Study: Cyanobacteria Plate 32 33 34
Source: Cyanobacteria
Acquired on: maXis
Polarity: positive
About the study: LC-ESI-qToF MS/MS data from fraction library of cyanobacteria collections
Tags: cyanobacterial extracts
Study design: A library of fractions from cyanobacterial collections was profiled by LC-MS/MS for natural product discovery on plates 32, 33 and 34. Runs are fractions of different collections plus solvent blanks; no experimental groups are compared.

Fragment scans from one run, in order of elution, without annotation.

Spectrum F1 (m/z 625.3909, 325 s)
133.0863 14
155.0672 20
215.0878 13
227.1283 19
235.1966 11
285.9485 13
291.0011 11
291.9453 18
333.9471 10
349.9653 16
393.9670 29
413.9753 32
415.9705 21
455.9891 15
457.9797 14
475.9991 36
477.9863 17
540.0096 33
553.2881 10
558.0109 12
605.4186 16
621.4407 13
622.0289 244
622.4410 23
623.0296 79
623.4297 11
625.3909 999

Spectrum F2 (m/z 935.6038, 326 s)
422.2973 52
461.2848 87
479.2962 999
480.3015 161
481.3070 124
935.6026 75

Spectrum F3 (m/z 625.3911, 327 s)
274.9348 46
290.9279 29
291.9373 50
352.9415 37
353.9517 30
393.9734 62
413.9720 60
415.9679 44
455.9854 30
475.9929 59
477.9837 27
478.9833 44
540.0063 45
558.0150 45
605.4063 29
622.0269 576
622.4385 34
623.0341 121
623.3596 39
625.3925 999

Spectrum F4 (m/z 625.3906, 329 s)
125.9932 59
287.1451 51
331.9530 143
393.9674 110
455.9845 53
475.9959 65
540.0037 132
558.0240 82
622.0269 999
623.0316 312
625.3911 411

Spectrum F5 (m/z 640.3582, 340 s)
121.0646 59
164.1087 54
165.1143 32
169.1377 42
188.1073 47
197.1275 50
201.1155 46
215.1420 46
230.1533 54
231.1635 30
253.1399 31
274.1432 999
275.1468 203
276.1489 40
361.2360 50
367.2221 453
368.2257 153
369.2268 50
444.2358 127
445.2480 61
640.3545 58

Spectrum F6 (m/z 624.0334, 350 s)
415.9715 20
477.9969 53
540.0061 100
558.0089 29
622.0278 999
622.1187 27
624.0311 36

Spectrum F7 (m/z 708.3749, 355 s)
180.1073 143
274.1421 230
311.1931 151
317.2072 209
361.2376 220
584.3296 999
598.3409 771
689.4442 415
691.4624 209
708.3758 648

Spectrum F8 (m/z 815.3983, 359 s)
184.0751 63
198.1136 73
214.1422 122
283.2010 240
284.2044 50
300.0757 71
311.1978 103
312.2011 70
316.0918 52
318.0932 75
325.2101 112
420.2542 124
439.3018 78
457.1685 214
458.1700 59
459.1676 115
460.1674 40
470.3220 999
471.3249 206
472.3497 51
557.2214 55
560.2372 43
813.3965 63

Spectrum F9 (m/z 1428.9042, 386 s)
703.4662 55
704.4604 115
705.4614 65
720.4764 51
725.4423 999
726.4470 446
727.4519 126
728.4453 77

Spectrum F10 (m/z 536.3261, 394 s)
285.1221 61
301.1231 90
449.2812 76
536.3289 999

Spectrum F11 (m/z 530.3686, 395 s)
93.0707 27
121.0644 163
122.0677 26
133.0853 49
135.0789 12
147.0797 39
148.0827 11
165.0896 97
166.0965 38
175.1103 18
177.1178 23
219.1230 20
233.1895 76
234.1947 27
271.1481 17
277.2126 51
279.2269 12
315.1801 229
316.1852 31
321.2390 16
427.3062 258
427.3580 26
428.3066 110
429.3062 28
528.2455 15
530.3680 999

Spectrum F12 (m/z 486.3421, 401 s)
91.0537 73
121.0643 208
133.0872 121
147.0800 81
165.0882 74
233.1910 197
271.1551 646
272.1598 66
383.2793 429
384.2777 175
407.2744 59
486.3436 999

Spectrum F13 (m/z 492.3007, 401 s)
405.2632 161
489.2787 114
490.2954 76
490.3344 107
492.3022 999

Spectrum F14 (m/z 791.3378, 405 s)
184.0709 41
220.0933 58
221.1022 28
347.1913 29
352.0525 56
354.0465 26
366.0673 23
490.2572 29
567.1836 25
581.1996 20
662.2405 151
663.2443 77
664.2390 197
665.2455 88
667.2551 26
676.2559 160
677.2563 89
678.2550 167
679.2509 57
770.3513 39
787.4028 21
789.3412 999
791.3376 869

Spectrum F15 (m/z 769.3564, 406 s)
100.1109 52
101.0593 73
152.1072 85
170.1161 212
180.1015 338
198.1122 202
214.1439 306
214.9929 62
215.1518 67
228.1570 93
229.1521 45
283.2014 266
286.0586 58
297.2194 50
298.0794 76
300.0751 88
302.0707 42
304.0777 102
311.1966 338
325.2098 104
329.2010 42
424.2783 44
442.2891 91
456.3066 65
614.2687 43
739.3662 51
767.3588 779
769.3577 999

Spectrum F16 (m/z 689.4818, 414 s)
320.2252 18
389.2729 22
392.2487 75
404.7628 22
502.3602 44
689.4808 999

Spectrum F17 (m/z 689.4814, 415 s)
143.0826 27
392.2534 77
502.3627 62
689.4816 999

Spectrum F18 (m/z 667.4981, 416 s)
135.1160 148
153.1268 315
185.1516 219
186.1601 56
298.2379 999
299.2408 294
300.2446 50
357.1988 75
665.4946 46

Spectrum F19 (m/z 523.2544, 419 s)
147.0472 45
523.2543 999

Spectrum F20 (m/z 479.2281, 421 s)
277.1476 29
477.3140 32
479.2286 999

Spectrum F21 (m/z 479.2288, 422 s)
189.0983 24
235.1004 33
476.3291 36
479.2289 999

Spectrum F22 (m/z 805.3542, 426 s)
184.0708 95
220.0932 141
463.1383 39
579.2106 48
676.2578 296
677.2645 105
678.2518 334
678.3940 40
679.2542 124
680.2659 86
690.2701 58
693.2728 56
803.3551 680
805.3556 999

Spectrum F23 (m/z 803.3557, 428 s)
180.1033 29
186.0747 29
220.0955 59
283.2011 29
347.1967 52
366.0688 32
368.0690 57
369.0679 46
490.2540 32
491.2483 36
579.2050 35
676.2600 294
677.2560 149
677.3712 48
678.2529 349
679.2545 115
689.3058 35
690.2781 36
691.2926 43
692.2645 50
693.2692 39
783.3786 136
784.3701 45
800.4913 43
803.3546 999

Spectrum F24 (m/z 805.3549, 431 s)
154.0837 17
220.0949 55
347.1945 20
366.0682 19
368.0663 18
490.2516 20
579.2040 34
581.1972 18
676.2537 279
677.2618 86
678.2529 265
679.2568 109
680.2590 26
690.2736 51
692.2691 52
693.2729 17
784.3786 16
803.3554 704
805.3554 999

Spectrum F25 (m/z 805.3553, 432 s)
220.0940 26
347.1882 14
366.0670 26
368.0651 16
463.1348 14
579.2033 15
581.2051 15
676.2567 203
677.2605 94
678.2563 213
679.2587 88
680.2654 13
690.2723 22
691.2747 18
692.2692 43
693.2646 16
803.3569 639
803.4535 15
805.3551 999

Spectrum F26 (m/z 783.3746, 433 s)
100.1124 61
170.1176 145
180.1021 265
181.1063 23
198.1131 168
199.1152 27
214.1437 283
215.1473 46
228.1595 32
283.2021 189
284.2054 43
297.2174 23
298.0802 56
300.0788 47
311.1965 103
316.0905 35
318.0886 40
325.2116 129
326.2155 25
329.2060 26
438.2963 63
456.3066 88
457.1683 25
457.3103 41
459.1681 32
513.1957 25
781.3760 708
783.3751 999

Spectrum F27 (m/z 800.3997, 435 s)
100.1119 43
170.1177 103
180.1013 301
181.1064 51
198.1121 146
214.1443 228
220.0939 63
228.1595 49
283.2019 238
284.2050 81
298.0798 51
300.0774 52
311.1966 168
325.2124 164
366.0666 70
438.2949 126
456.3067 39
676.2561 778
677.2591 196
678.2537 186
690.2706 149
691.2754 37
692.2695 36
781.3745 778
782.3766 314
783.3729 999
784.3751 372
785.3759 70

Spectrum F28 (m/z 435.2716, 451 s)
239.1479 175
435.2704 999

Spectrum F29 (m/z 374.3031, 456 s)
224.0402 81
225.0459 35
257.0166 63
374.3036 999

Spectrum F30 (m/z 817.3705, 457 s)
172.1010 82
212.1287 111
234.1073 183
366.0657 74
368.0714 48
374.3017 70
593.2181 78
690.2682 574
691.2737 176
692.2668 383
693.2704 183
703.2973 61
704.2832 97
705.3045 77
706.2839 152
707.2930 64
797.3813 73
798.3896 75
817.3701 999

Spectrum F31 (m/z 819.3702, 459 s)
194.1180 16
234.1117 81
252.1188 34
366.0671 55
368.0674 104
369.0655 33
374.3008 18
504.2652 21
690.2708 262
691.2730 147
692.2701 208
693.2706 128
694.2867 21
703.2988 22
704.2919 61
705.3018 23
706.2856 83
707.2914 24
798.3926 20
817.3709 674
819.3704 999

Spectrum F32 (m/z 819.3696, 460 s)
184.0739 60
220.0955 59
347.1947 65
368.0634 54
369.2935 65
690.2709 420
691.2776 108
692.2679 344
692.3792 48
693.2714 121
694.2804 72
704.2887 114
705.2977 42
706.2844 99
707.2981 65
798.3976 37
817.3698 928
817.4710 94
819.3699 999

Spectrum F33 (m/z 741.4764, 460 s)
228.1639 92
234.1091 57
252.1231 49
290.1714 103
369.2989 94
374.3047 89
517.3287 65
614.3777 662
615.3794 225
627.4125 52
628.3995 116
721.4742 60
739.4309 51
741.4780 999

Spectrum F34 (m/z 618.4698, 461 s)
291.9417 258
309.9535 373
329.9528 267
367.2383 208
369.2992 247
393.9665 356
413.9771 399
415.9675 247
455.9874 393
475.9954 208
477.9918 354
540.0056 999

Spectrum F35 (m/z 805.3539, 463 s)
152.1064 31
161.1306 44
173.1387 33
180.0985 50
184.0746 47
220.0910 83
284.2070 30
351.1795 34
366.0648 46
368.0660 44
369.2983 35
490.2586 52
579.2187 39
580.2161 32
676.2581 250
677.2629 207
678.2533 366
679.2576 126
690.2645 98
691.2629 86
692.2770 90
693.2847 41
784.3738 37
803.3550 869
805.3540 999

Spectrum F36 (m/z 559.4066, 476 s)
152.0694 62
172.0957 74
222.1120 110
264.1400 68
305.1725 96
306.1806 55
444.3121 62
527.3824 70
528.3841 44
529.3943 126
530.3892 69
557.3845 90
559.4066 999

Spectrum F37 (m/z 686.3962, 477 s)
149.0618 62
150.0607 39
157.1029 30
187.0320 26
259.0903 23
347.1396 42
573.2516 29
683.4471 37
684.4925 25
684.8116 27
686.3936 999

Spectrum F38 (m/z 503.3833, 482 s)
107.0860 59
135.1174 23
233.2257 143
234.2279 30
362.3042 26
390.3005 999
391.3023 201

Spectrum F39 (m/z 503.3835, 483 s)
107.0855 67
135.1170 22
233.2263 144
234.2287 39
330.2785 22
362.3039 29
390.3009 999
391.3032 258
392.3066 45

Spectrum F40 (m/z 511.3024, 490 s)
509.2925 43
511.3026 999

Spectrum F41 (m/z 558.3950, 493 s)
152.0661 112
153.0761 67
178.0813 64
190.0835 100
217.0934 126
220.0938 312
222.0969 39
254.1063 54
261.1228 64
493.3437 95
494.3375 54
495.3566 226
496.3584 138
525.3649 367
526.3700 82
527.3841 212
528.3893 54
555.3218 94
555.3743 75
556.3257 51
558.3959 999

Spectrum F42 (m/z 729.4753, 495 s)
119.0842 43
184.0781 54
197.1062 41
198.1090 60
220.0906 65
292.1896 89
376.3156 47
505.3176 95
506.3232 63
602.3764 446
603.3820 114
604.3781 82
615.4002 58
616.3920 120
709.5009 41
727.4560 78
729.4762 999

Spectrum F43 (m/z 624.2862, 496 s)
247.9337 45
269.9325 47
311.9459 36
331.9525 60
351.9562 47
391.9767 46
413.9739 58
415.9707 69
455.9885 38
475.9920 122
477.2316 110
477.9884 90
478.2319 40
531.2396 135
540.0051 166
541.0020 39
549.2467 36
550.2549 56
551.2615 75
558.0096 49
559.0104 46
560.2413 40
565.2335 43
605.2719 64
606.2796 44
622.0276 999
622.4066 37
624.2870 249

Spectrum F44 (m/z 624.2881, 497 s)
212.9157 43
267.9372 60
285.9560 52
289.9460 103
329.9568 40
331.9558 50
351.9612 44
354.9406 54
393.9694 104
413.9752 48
455.9884 95
475.9859 55
477.2285 40
477.9864 46
503.2471 58
521.2445 67
540.0098 86
551.2589 69
558.0182 76
604.4423 36
622.0284 999
622.1226 75
624.2925 177

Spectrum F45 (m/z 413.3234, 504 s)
140.0651 43
313.2738 142
397.2926 152
411.1695 51
413.3214 999

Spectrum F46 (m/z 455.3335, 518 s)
239.1540 48
455.3327 999

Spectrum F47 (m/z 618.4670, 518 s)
267.9407 253
289.9384 298
353.9530 380
393.9698 432
395.9644 320
413.9769 268
475.9902 414
477.9851 377
540.0038 999
558.0116 559
618.4697 745

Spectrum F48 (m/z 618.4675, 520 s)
269.9354 73
289.9475 72
291.9428 91
301.2111 116
305.1659 86
329.9633 64
352.9451 82
366.2593 101
393.9715 76
455.9843 72
457.9786 123
474.2408 57
475.9942 158
477.9842 132
540.0011 233
551.2670 63
558.0204 63
567.2531 56
601.4609 95
602.4739 88
605.2854 95
615.3826 74
616.4573 160
618.4686 999

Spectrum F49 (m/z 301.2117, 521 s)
145.1250 82
220.2105 111
240.2392 164
241.2437 53
257.2466 272
258.2514 772
259.2555 141
275.2612 67
276.2594 304
301.2125 999

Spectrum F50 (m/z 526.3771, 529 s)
523.6017 299
524.6108 151
526.3779 999

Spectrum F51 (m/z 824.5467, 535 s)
184.0752 56
200.1642 191
201.1660 130
227.1031 76
397.3357 109
804.5827 53
820.5956 170
821.4918 68
821.6080 69
822.6029 59
824.5459 999
